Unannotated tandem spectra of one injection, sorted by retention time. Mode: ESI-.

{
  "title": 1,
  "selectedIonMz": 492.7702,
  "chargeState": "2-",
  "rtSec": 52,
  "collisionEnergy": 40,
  "mass": [190.8720, 220.4133, 222.3636, 267.2328, 271.8404, 278.8532, 295.2655, 308.8096, 336.8018, 424.7866, 447.4531, 476.9951, 954.9987],
  "rel_int": [25, 100, 20, 60, 22, 24, 28, 27, 48, 71, 22, 22, 24]
}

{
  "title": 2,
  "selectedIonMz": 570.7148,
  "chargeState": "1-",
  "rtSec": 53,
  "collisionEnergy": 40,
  "mass": [78.1074, 99.9245, 144.8955, 174.8078, 219.0708, 451.0276],
  "rel_int": [11, 12, 11, 11, 100, 13]
}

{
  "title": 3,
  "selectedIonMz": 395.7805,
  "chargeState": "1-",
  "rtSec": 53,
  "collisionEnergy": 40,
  "mass": [99.9243, 101.0385, 136.9093, 218.0710, 218.0978, 227.2012, 272.2564, 279.2198, 283.8023],
  "rel_int": [14, 12, 13, 79, 73, 100, 14, 14, 31]
}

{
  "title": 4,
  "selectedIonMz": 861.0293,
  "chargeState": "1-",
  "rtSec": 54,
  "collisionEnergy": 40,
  "mass": [259.9935, 310.8213, 324.8004, 407.2408, 701.8646],
  "rel_int": [81, 96, 100, 83, 98]
}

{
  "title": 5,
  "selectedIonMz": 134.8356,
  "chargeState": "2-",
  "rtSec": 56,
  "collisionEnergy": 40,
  "mass": [75.0076, 134.8380, 219.0403],
  "rel_int": [47, 100, 89]
}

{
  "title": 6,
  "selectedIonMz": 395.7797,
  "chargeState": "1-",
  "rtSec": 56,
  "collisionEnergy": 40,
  "mass": [54.0600, 83.9036, 99.9244, 166.0983, 198.9642, 206.0215, 227.2006, 283.8018],
  "rel_int": [19, 17, 32, 15, 16, 16, 100, 50]
}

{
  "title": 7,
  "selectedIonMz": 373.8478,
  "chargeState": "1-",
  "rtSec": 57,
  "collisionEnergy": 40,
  "mass": [99.9247, 119.1097, 122.0682, 159.8913, 199.8513, 218.1855, 235.9650, 305.8604, 320.9541, 339.3051],
  "rel_int": [20, 11, 9, 9, 15, 100, 11, 13, 10, 11]
}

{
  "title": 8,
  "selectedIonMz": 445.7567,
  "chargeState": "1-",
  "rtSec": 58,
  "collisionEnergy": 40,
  "mass": [66.9197, 86.0942, 103.9189, 128.0143, 224.0318, 224.7425, 297.8261, 359.1968, 361.7805],
  "rel_int": [39, 38, 82, 41, 99, 40, 100, 40, 45]
}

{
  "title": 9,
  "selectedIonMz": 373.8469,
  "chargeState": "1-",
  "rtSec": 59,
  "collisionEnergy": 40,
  "mass": [67.0053, 99.9246, 103.9188, 167.9027, 199.8502, 221.1819, 257.1190, 261.8697],
  "rel_int": [19, 38, 25, 21, 37, 100, 20, 26]
}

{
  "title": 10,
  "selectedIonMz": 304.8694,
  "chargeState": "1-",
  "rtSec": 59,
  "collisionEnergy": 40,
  "mass": [74.9524, 87.9237, 99.9244, 101.9235, 102.9473, 103.9189, 114.9873, 118.9423, 130.9417, 130.9823, 146.9373, 146.9598, 158.9773, 162.9326, 173.8534, 174.9547, 187.8703, 191.8632, 193.8813, 218.8928, 246.8110, 247.8099, 248.8276, 260.8777, 261.8715],
  "rel_int": [49, 37, 16, 39, 28, 63, 17, 95, 15, 44, 34, 22, 74, 75, 34, 27, 19, 18, 12, 100, 47, 22, 21, 26, 14]
}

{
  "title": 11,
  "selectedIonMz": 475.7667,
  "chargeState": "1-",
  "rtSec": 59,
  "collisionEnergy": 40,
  "mass": [99.9249, 115.9193, 153.8652, 221.0443, 221.0708],
  "rel_int": [42, 75, 34, 68, 100]
}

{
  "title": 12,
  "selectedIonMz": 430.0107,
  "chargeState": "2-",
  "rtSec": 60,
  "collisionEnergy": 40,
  "mass": [78.9577, 119.8088, 149.3495, 187.8982, 219.8650, 230.7157, 247.5329, 394.7256, 781.0678],
  "rel_int": [100, 5, 5, 5, 33, 5, 5, 5, 9]
}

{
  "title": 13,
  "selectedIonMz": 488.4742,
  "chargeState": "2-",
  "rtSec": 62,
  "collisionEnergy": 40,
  "mass": [78.9584, 92.9189, 102.9480, 106.3036, 107.5099, 134.0462, 136.9088, 146.9370, 187.5876, 219.6971, 342.8248, 352.8525, 393.7631, 435.4647, 793.4676],
  "rel_int": [15, 20, 27, 17, 15, 34, 20, 30, 15, 100, 16, 20, 19, 18, 16]
}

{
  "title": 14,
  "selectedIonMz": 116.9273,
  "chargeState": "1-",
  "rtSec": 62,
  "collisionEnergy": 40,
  "mass": [99.9245, 100.9249, 116.9276],
  "rel_int": [17, 1, 100]
}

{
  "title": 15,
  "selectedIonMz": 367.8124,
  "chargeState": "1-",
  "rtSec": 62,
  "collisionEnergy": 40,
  "mass": [99.9247, 108.8988, 126.8892, 149.1972, 218.2782, 299.8241],
  "rel_int": [18, 10, 11, 9, 100, 13]
}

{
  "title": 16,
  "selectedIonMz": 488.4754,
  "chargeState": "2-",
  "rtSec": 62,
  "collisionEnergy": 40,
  "mass": [78.9577, 82.8503, 99.9244, 102.9475, 126.3262, 128.4331, 131.4870, 134.0464, 136.9084, 141.4370, 146.9379, 170.8713, 180.8979, 218.1729, 218.1986, 303.4479, 435.4604, 596.2393, 601.1647, 685.0511, 852.5578],
  "rel_int": [16, 12, 18, 16, 12, 10, 12, 20, 25, 10, 21, 11, 17, 26, 100, 15, 18, 12, 15, 12, 13]
}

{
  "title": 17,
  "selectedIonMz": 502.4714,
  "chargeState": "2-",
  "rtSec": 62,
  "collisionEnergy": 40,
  "mass": [71.0412, 78.9579, 81.6954, 102.9472, 134.5901, 146.9374, 174.8792, 218.4960, 236.8759, 352.8525, 383.4958, 435.4597],
  "rel_int": [11, 11, 9, 28, 9, 23, 15, 100, 12, 26, 10, 15]
}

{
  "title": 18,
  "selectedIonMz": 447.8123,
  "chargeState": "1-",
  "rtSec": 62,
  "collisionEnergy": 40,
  "mass": [72.0581, 99.9243, 118.1164, 199.8510, 224.7991, 239.1334, 263.3111, 267.7859, 401.8074],
  "rel_int": [53, 97, 65, 64, 100, 52, 51, 63, 55]
}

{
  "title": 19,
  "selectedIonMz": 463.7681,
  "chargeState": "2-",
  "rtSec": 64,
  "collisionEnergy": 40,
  "mass": [114.5246, 139.2646, 141.5366, 142.7957, 154.5311, 170.5369, 196.2380, 218.4132, 218.4607, 224.7899, 224.8116, 267.2323, 283.8018, 307.6017, 373.4084, 573.2146, 797.8171, 863.2568, 917.8464],
  "rel_int": [7, 7, 7, 8, 7, 7, 7, 16, 11, 11, 10, 100, 17, 7, 7, 9, 9, 8, 7]
}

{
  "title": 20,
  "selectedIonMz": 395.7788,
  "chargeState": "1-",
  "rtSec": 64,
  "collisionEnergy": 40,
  "mass": [99.9246, 218.2658, 227.2005, 283.8011, 311.0374, 339.8596, 393.0227],
  "rel_int": [44, 88, 100, 73, 19, 22, 22]
}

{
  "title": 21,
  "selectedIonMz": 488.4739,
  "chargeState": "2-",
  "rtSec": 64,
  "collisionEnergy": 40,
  "mass": [71.1235, 78.9578, 85.5738, 86.6117, 88.2086, 88.7421, 102.9476, 130.8884, 134.0462, 134.9898, 136.9086, 146.9378, 180.8992, 183.3358, 190.9271, 221.2847, 342.8239, 352.8549, 366.7453, 435.4630, 459.7760, 654.3077],
  "rel_int": [21, 37, 22, 19, 22, 22, 27, 21, 42, 22, 27, 29, 33, 22, 43, 100, 28, 42, 23, 37, 30, 24]
}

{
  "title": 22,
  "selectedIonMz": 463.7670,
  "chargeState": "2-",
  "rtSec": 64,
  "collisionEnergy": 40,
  "mass": [78.9578, 104.9644, 196.0378, 218.4822, 257.8542, 267.2326, 283.8004, 369.8033, 409.9145, 413.1066, 417.6677, 616.0435],
  "rel_int": [14, 6, 8, 67, 6, 100, 24, 8, 6, 6, 7, 6]
}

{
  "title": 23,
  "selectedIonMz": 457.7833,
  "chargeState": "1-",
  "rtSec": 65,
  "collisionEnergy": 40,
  "mass": [69.9080, 103.9187, 219.2442, 269.7859, 285.7834, 307.8567, 359.7622, 361.7792],
  "rel_int": [11, 29, 100, 19, 13, 33, 15, 19]
}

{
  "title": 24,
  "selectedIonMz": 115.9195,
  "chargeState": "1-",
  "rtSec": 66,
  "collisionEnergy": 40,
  "mass": [99.9246, 115.9195],
  "rel_int": [100, 52]
}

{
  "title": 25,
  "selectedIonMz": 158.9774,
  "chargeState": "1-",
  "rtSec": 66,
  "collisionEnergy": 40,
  "mass": [61.9871, 70.9976, 86.9924, 102.9874, 114.9873, 130.9824, 131.9834, 158.9774],
  "rel_int": [6, 7, 16, 38, 7, 100, 5, 7]
}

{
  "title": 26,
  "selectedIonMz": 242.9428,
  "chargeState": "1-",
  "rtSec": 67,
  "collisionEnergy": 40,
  "mass": [118.9651, 146.9601, 174.9551],
  "rel_int": [20, 87, 100]
}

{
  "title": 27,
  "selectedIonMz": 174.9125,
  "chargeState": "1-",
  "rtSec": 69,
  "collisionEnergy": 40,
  "mass": [118.9650, 146.9603],
  "rel_int": [34, 100]
}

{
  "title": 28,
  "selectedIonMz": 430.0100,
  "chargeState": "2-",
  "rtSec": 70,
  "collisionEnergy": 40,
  "mass": [68.1353, 78.9577, 89.1602, 135.2635, 138.4497, 174.9552, 219.8695, 287.7947, 781.0670],
  "rel_int": [6, 100, 7, 6, 7, 9, 41, 8, 7]
}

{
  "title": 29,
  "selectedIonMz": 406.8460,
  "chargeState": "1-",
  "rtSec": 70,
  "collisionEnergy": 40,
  "mass": [99.9243, 102.9471, 127.0671, 129.8528, 143.0742, 146.9375, 190.9276, 218.0687, 218.0952, 320.3951, 328.1465, 384.6568],
  "rel_int": [41, 19, 13, 13, 13, 23, 20, 100, 39, 11, 14, 11]
}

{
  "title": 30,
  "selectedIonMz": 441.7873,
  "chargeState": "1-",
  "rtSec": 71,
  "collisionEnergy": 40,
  "mass": [164.1030, 220.1192, 220.1455, 283.8020],
  "rel_int": [31, 55, 100, 46]
}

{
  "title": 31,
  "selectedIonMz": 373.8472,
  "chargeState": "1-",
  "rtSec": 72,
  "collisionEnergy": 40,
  "mass": [99.9243, 199.8511, 222.8953, 265.9913, 305.8606, 338.9857],
  "rel_int": [100, 86, 50, 47, 57, 58]
}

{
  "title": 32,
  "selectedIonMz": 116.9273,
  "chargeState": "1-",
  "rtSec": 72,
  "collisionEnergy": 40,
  "mass": [99.9245, 100.9249, 116.9276],
  "rel_int": [17, 1, 100]
}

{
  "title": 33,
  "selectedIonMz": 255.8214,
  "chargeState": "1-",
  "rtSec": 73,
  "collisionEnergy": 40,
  "mass": [99.9243, 113.1038, 116.9275, 150.1958, 179.9015, 181.9170, 189.8337, 210.9486, 219.8451, 221.8379, 221.8632],
  "rel_int": [7, 5, 15, 5, 13, 17, 6, 10, 100, 15, 8]
}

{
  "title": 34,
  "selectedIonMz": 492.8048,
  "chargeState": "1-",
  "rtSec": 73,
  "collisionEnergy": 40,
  "mass": [78.9575, 182.0973, 218.2228, 218.2670, 224.8023, 224.8604, 240.8548, 267.2335, 268.8512, 280.8122, 336.8048, 356.8278, 440.3824],
  "rel_int": [36, 35, 73, 100, 42, 80, 49, 75, 51, 38, 36, 73, 34]
}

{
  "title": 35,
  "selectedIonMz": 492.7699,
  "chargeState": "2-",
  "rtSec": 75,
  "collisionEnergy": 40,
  "mass": [119.6154, 147.4319, 221.0885, 224.8600, 267.2321, 268.8508, 312.8423, 318.6903, 336.6438, 336.8035, 356.8312, 372.8397, 382.0976, 469.9605, 558.2423, 591.4258],
  "rel_int": [22, 23, 100, 57, 43, 64, 34, 29, 23, 41, 90, 22, 24, 23, 25, 22]
}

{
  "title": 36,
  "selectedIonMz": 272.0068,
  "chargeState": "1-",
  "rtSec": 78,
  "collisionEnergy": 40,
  "mass": [78.9578, 140.0106, 152.9948, 214.0478, 272.0073],
  "rel_int": [54, 43, 16, 100, 16]
}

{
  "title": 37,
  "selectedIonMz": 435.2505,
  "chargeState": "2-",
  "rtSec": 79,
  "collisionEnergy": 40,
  "mass": [61.3268, 78.9576, 99.9248, 104.4493, 138.9090, 141.3280, 152.9932, 221.7544, 221.7809, 262.1163, 267.2324, 435.2519, 489.4834, 504.0446, 564.0012],
  "rel_int": [12, 15, 18, 13, 13, 13, 14, 39, 26, 14, 100, 43, 13, 15, 13]
}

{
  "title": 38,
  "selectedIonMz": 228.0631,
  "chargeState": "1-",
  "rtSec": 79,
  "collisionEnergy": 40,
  "mass": [61.9958, 78.9577, 87.9240, 94.9157, 96.9681, 99.9246, 103.9188, 105.9348, 108.8946, 124.8900, 125.8977, 138.9059, 138.9636, 141.9115, 143.9083, 152.9945, 154.0263, 169.9984, 179.9012, 182.8955, 182.9528, 186.8642, 200.8895, 221.7728, 224.7800, 224.8061, 228.0641],
  "rel_int": [4, 76, 46, 45, 10, 9, 21, 5, 5, 100, 93, 42, 5, 4, 97, 6, 16, 5, 18, 11, 5, 5, 5, 5, 6, 9, 33]
}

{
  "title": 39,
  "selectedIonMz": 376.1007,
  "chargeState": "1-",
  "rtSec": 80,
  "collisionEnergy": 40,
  "mass": [50.0427, 78.9578, 87.9239, 99.9243, 103.9188, 140.0100, 152.9945, 171.0056, 183.9115, 193.8597, 204.9177, 214.0479, 218.2152, 263.8659, 307.8542, 376.1006],
  "rel_int": [6, 55, 21, 20, 38, 40, 11, 9, 13, 10, 7, 100, 82, 24, 35, 52]
}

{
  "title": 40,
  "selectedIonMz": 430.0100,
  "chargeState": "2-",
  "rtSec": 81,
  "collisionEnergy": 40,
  "mass": [66.2423, 78.9578, 87.7673, 152.7722, 170.0277, 187.9383, 223.7700, 322.7499, 350.2606, 383.8864, 457.6704, 516.3461, 623.4142, 677.1897, 719.1309],
  "rel_int": [7, 100, 7, 7, 7, 7, 19, 8, 8, 13, 9, 8, 8, 9, 7]
}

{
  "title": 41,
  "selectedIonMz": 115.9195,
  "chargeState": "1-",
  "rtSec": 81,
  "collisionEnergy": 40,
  "mass": [99.9246, 115.9196],
  "rel_int": [100, 66]
}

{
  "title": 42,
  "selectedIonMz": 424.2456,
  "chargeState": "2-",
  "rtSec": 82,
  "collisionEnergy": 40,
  "mass": [60.2056, 71.1783, 72.9392, 75.0820, 78.9578, 90.7386, 99.9240, 145.8483, 218.7640, 224.8144, 224.8602, 227.2006, 268.8523, 312.8399, 356.8302, 390.8805, 424.2484],
  "rel_int": [12, 11, 15, 11, 13, 10, 17, 13, 37, 12, 25, 100, 29, 16, 39, 12, 39]
}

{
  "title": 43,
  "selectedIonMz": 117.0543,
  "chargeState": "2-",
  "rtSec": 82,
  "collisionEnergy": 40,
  "mass": [99.9245, 100.9247],
  "rel_int": [100, 10]
}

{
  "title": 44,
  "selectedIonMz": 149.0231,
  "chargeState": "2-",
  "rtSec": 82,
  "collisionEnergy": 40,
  "mass": [50.3126, 66.5070, 92.9282, 117.7210, 120.9537, 121.0294, 149.0235, 220.2200],
  "rel_int": [21, 17, 27, 22, 49, 39, 37, 100]
}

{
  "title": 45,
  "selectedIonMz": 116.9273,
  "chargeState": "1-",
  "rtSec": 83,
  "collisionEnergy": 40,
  "mass": [99.9245, 100.9248, 116.9276],
  "rel_int": [17, 1, 100]
}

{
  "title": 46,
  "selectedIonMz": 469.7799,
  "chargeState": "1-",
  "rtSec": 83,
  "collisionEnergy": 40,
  "mass": [67.9184, 85.8937, 141.0499, 189.8667, 195.0723, 224.0282, 224.0498, 283.8010],
  "rel_int": [41, 51, 40, 44, 47, 100, 51, 91]
}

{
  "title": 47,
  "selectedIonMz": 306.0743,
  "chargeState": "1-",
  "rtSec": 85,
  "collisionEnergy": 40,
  "mass": [69.0876, 78.9577, 85.9288, 87.9239, 99.9241, 101.9229, 103.9189, 123.9454, 160.8415, 171.8744, 173.8528, 175.0154, 187.8683, 191.8649, 199.8508, 220.2291, 220.2556, 247.8088, 248.8106, 266.8372],
  "rel_int": [13, 34, 15, 43, 27, 21, 96, 13, 20, 27, 17, 100, 17, 19, 26, 37, 48, 35, 19, 21]
}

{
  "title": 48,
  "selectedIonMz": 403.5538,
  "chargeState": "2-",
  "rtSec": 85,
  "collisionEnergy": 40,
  "mass": [61.0386, 78.9578, 79.3022, 99.9243, 130.1244, 130.1824, 218.6469, 218.6726, 267.2325, 361.1101, 390.9141, 400.9500, 418.0428],
  "rel_int": [19, 72, 16, 24, 15, 16, 100, 39, 96, 17, 18, 17, 20]
}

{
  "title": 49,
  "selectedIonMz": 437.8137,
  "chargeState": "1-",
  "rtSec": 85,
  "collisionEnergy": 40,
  "mass": [65.0664, 84.0836, 94.1077, 221.2124, 263.0950, 269.2107, 335.0476],
  "rel_int": [18, 17, 20, 100, 19, 29, 22]
}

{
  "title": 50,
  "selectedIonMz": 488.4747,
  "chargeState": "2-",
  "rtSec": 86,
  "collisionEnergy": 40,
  "mass": [78.9581, 81.4075, 102.9476, 145.5454, 146.9374, 223.5596, 322.0440, 352.8536, 435.4594, 700.1594, 810.4669],
  "rel_int": [48, 40, 47, 39, 43, 100, 35, 51, 70, 48, 40]
}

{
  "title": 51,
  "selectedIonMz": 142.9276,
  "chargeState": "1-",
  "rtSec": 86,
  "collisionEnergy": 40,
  "mass": [75.0075, 113.9246],
  "rel_int": [100, 22]
}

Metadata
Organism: Edwardsiella tarda
Instrument: Agilent 6470A
Treatment: control (no arginine)
Time: 5 h
Medium: M9 minimal medium
Material: Bacterial cells
Strain: ATCC 15947
Sample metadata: sample source: Wild-type
Title: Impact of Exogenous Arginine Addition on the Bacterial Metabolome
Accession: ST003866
